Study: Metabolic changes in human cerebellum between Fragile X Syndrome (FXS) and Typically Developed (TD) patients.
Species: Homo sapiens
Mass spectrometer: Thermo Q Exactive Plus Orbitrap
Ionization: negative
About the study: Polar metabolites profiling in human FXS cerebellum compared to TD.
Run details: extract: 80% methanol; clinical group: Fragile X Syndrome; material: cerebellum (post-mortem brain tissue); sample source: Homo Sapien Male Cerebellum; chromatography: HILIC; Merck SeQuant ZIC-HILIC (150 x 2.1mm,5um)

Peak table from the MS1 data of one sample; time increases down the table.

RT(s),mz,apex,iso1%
436,214.898,4.0e4,-
436,116.923,3.1e4,-
436,266.947,3.1e4,-
436,133.065,2.4e4,-
436,93.016,2.3e4,-
436,216.013,1.6e4,-
437,165.005,8.9e4,-
437,164.954,2.3e4,-
438,115.050,2.1e4,-
438,162.913,2.0e4,-
438,214.908,1.9e4,-
438,137.939,1.9e4,-
438,230.872,1.8e4,-
438,327.954,1.8e4,-
438,186.114,1.7e4,-
438,270.834,1.6e4,-
440,206.046,7.1e4,-
440,240.888,5.0e4,-
440,162.959,4.1e4,-
440,116.923,3.2e4,-
440,74.992,3.1e4,-
440,97.028,3.0e4,-
440,200.173,2.0e4,-
440,159.128,1.6e4,-
440,184.061,1.6e4,-
441,118.926,1.3e5,-
441,186.078,4.6e4,-
441,136.051,4.5e4,-
441,130.040,3.5e4,-
441,105.045,2.9e4,-
441,189.077,2.4e4,-
441,182.931,2.4e4,-
441,107.043,2.2e4,-
441,304.017,2.0e4,-
441,197.154,1.8e4,-
441,173.045,1.7e4,-
441,162.066,1.6e4,-
441,225.089,1.6e4,-
441,184.967,1.6e4,-
443,204.913,5.4e4,-
443,95.984,4.1e4,-
443,138.940,2.4e4,-
443,152.071,2.1e4,-
443,220.887,2.1e4,-
443,146.060,2.0e4,-
443,280.870,1.8e4,-
443,217.854,1.8e4,-
443,242.883,1.7e4,-
443,192.853,1.7e4,-
444,150.066,3.3e4,-
444,172.142,3.1e4,-
444,417.083,2.9e4,-
444,126.055,2.1e4,-
444,344.969,1.9e4,-
444,167.070,1.8e4,-
444,130.925,1.8e4,-
444,267.025,1.8e4,-
444,191.055,1.8e4,-
444,213.113,1.7e4,-
444,214.071,1.6e4,-
444,92.020,1.6e4,-
446,90.922,1.2e5,-
446,143.070,1.1e5,-
446,134.922,8.9e4,-
446,180.841,4.9e4,-
446,178.843,4.5e4,-
446,78.918,3.7e4,-
446,113.023,3.4e4,-
446,188.939,2.7e4,-
446,183.102,2.3e4,-
446,110.024,2.3e4,-
446,100.003,2.1e4,-
446,227.129,2.0e4,-
447,137.891,1.2e5,-
447,80.915,3.9e4,-
447,109.941,2.1e4,-
447,193.996,2.1e4,-
447,192.916,1.6e4,-
449,94.992,2.9e4,-
449,140.965,1.9e4,-
449,197.118,1.8e4,-
449,78.958,1.6e4,-
450,190.858,6.0e4,-
450,214.189,1.7e4,-
452,98.966,1.4e5,-
452,226.996,7.3e4,13
452,119.946,7.1e4,-
452,197.807,5.5e4,-
452,246.057,5.1e4,24
452,195.810,3.9e4,-
452,126.899,3.0e4,-
452,337.797,2.4e4,-
452,224.013,2.4e4,-
452,315.855,2.3e4,-
452,167.834,2.1e4,-
452,239.030,1.9e4,-
452,189.861,1.8e4,-
453,153.868,1.0e5,-
453,165.836,8.7e4,-
453,163.839,7.3e4,-
453,155.865,6.4e4,-
453,219.045,6.1e4,-
453,138.889,5.9e4,-
453,343.886,3.7e4,12
453,94.924,3.5e4,-
453,121.943,2.9e4,-
453,123.901,2.9e4,-
453,234.820,2.7e4,-
453,174.886,2.5e4,-
453,199.804,2.3e4,-
453,148.891,1.9e4,-
453,253.794,1.9e4,-
455,101.060,1.5e5,-
455,217.048,1.3e5,-
455,108.898,3.0e4,-
455,116.923,2.8e4,-
455,184.133,2.1e4,-
455,270.797,2.1e4,-
455,342.798,1.7e4,-
455,180.859,1.7e4,-
456,203.053,2.6e4,-
456,197.154,2.0e4,-
456,215.032,1.9e4,-
456,187.133,1.9e4,-
456,92.020,1.7e4,-
456,275.054,1.7e4,-
458,116.931,3.0e4,-
458,244.067,2.9e4,-
458,141.055,2.2e4,-
458,166.858,1.9e4,-
458,213.113,1.9e4,-
458,260.849,1.9e4,-
459,118.926,1.2e5,-
459,110.024,2.6e4,-
459,130.040,2.0e4,-
460,91.029,4.8e4,-
460,290.088,4.7e4,-
460,256.862,3.6e4,-
460,120.056,3.5e4,-
460,92.024,3.2e4,-
460,134.035,2.2e4,-
460,156.066,2.2e4,-
460,306.860,2.0e4,-
460,111.055,2.0e4,-
462,120.065,1.3e5,-
462,178.933,2.2e4,-
462,280.870,2.1e4,-
462,83.013,1.8e4,-
462,322.834,1.6e4,-
463,200.895,6.5e4,-
463,162.959,4.2e4,-
463,97.028,3.6e4,-
463,302.022,3.1e4,-
463,74.992,2.8e4,-
463,202.890,2.8e4,-
463,193.996,2.2e4,-
463,228.932,2.2e4,-
463,140.964,2.0e4,-
463,138.019,1.8e4,-
465,118.926,1.5e5,-
465,240.887,4.9e4,-
465,216.869,3.9e4,-
465,116.923,3.3e4,-
465,244.906,2.7e4,-
465,138.940,2.6e4,-
465,189.087,2.2e4,-
465,244.875,2.1e4,-
465,218.864,2.0e4,-
465,162.913,1.8e4,-
465,230.851,1.7e4,-
465,312.011,1.6e4,-
466,107.035,1.4e5,-
466,188.939,2.8e4,-
466,166.956,2.7e4,-
466,164.863,2.6e4,-
466,146.060,1.8e4,-
466,85.998,1.8e4,-
466,213.143,1.7e4,-
466,110.975,1.7e4,-
466,186.114,1.7e4,-
466,105.988,1.7e4,-
466,183.862,1.6e4,-
468,122.966,5.0e4,-
468,107.049,3.2e4,-
468,182.864,3.1e4,-
468,272.884,2.8e4,-
468,192.854,1.9e4,-
468,125.060,1.6e4,-
468,308.099,1.4e5,13
468,325.089,2.2e4,-
469,116.932,3.2e4,-
469,250.037,1.7e4,-
469,137.023,1.7e4,-
469,124.050,1.6e4,-
471,129.055,1.5e5,-
471,191.981,5.4e4,-
471,116.923,3.1e4,-
471,158.042,2.4e4,-
471,144.066,2.3e4,-
471,193.976,2.0e4,-
